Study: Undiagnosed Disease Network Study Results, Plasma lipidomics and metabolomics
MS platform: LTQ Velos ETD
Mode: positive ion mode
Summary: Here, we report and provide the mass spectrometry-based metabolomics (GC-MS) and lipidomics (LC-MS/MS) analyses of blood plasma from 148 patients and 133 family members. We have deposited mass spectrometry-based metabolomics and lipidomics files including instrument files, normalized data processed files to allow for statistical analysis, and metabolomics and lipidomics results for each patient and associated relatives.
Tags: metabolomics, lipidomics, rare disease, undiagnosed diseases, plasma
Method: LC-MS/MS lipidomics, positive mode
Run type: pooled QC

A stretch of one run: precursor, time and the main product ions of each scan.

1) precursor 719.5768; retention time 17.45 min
big peaks [20-100%]: m/z 184.0485
mid-size peaks [5-20%]: m/z 595.5457; 701.6239

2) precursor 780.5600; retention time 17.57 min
big peaks [20-100%]: m/z 184.0785; 720.5807; 721.5491
mid-size peaks [5-20%]: m/z 596.5433; 719.8515

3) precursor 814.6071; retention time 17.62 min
big peaks [20-100%]: m/z 184.0741; 502.3313; 503.3353
mid-size peaks [5-20%]: m/z 95.0857; 342.3121; 443.2585; 504.3450; 524.3160; 629.5439; 673.5217; 814.5991
small peaks [0-5%]: m/z 125.0004; 319.1934; 341.3079

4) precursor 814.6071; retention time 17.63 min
big peaks [20-100%]: m/z 629.6584; 673.6805; 756.6714
mid-size peaks [5-20%]: m/z 502.3805; 503.4296; 627.5839; 628.6540; 672.6949; 674.7250; 754.5519; 755.6959
small peaks [0-5%]: m/z 504.4156; 544.4769

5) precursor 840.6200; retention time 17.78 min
big peaks [20-100%]: m/z 184.0741; 657.4879
mid-size peaks [5-20%]: m/z 146.9817; 227.2003; 657.6062; 781.4854

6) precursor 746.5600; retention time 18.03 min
big peaks [20-100%]: m/z 184.0283; 185.0534
mid-size peaks [5-20%]: m/z 186.0412; 622.5375; 729.5735

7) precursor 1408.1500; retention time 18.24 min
big peaks [20-100%]: m/z 703.8511; 704.7129; 705.6427; 886.8167; 887.7506; 888.6941
small peaks [0-5%]: m/z 718.7151

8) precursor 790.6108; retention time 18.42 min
big peaks [20-100%]: m/z 184.0663; 732.6030
mid-size peaks [5-20%]: m/z 610.6345; 649.5825

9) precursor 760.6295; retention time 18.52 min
big peaks [20-100%]: m/z 184.0741; 577.5654; 701.5586
mid-size peaks [5-20%]: m/z 146.9825; 185.0778

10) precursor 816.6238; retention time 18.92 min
big peaks [20-100%]: m/z 758.6735
mid-size peaks [5-20%]: m/z 631.7000; 675.6840; 758.0269
small peaks [0-5%]: m/z 759.2988

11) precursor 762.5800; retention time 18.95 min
big peaks [20-100%]: m/z 184.0543; 185.0720; 186.0873
mid-size peaks [5-20%]: m/z 187.0860

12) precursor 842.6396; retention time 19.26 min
big peaks [20-100%]: m/z 146.9823; 184.0742; 659.5035
mid-size peaks [5-20%]: m/z 637.5240; 783.4956
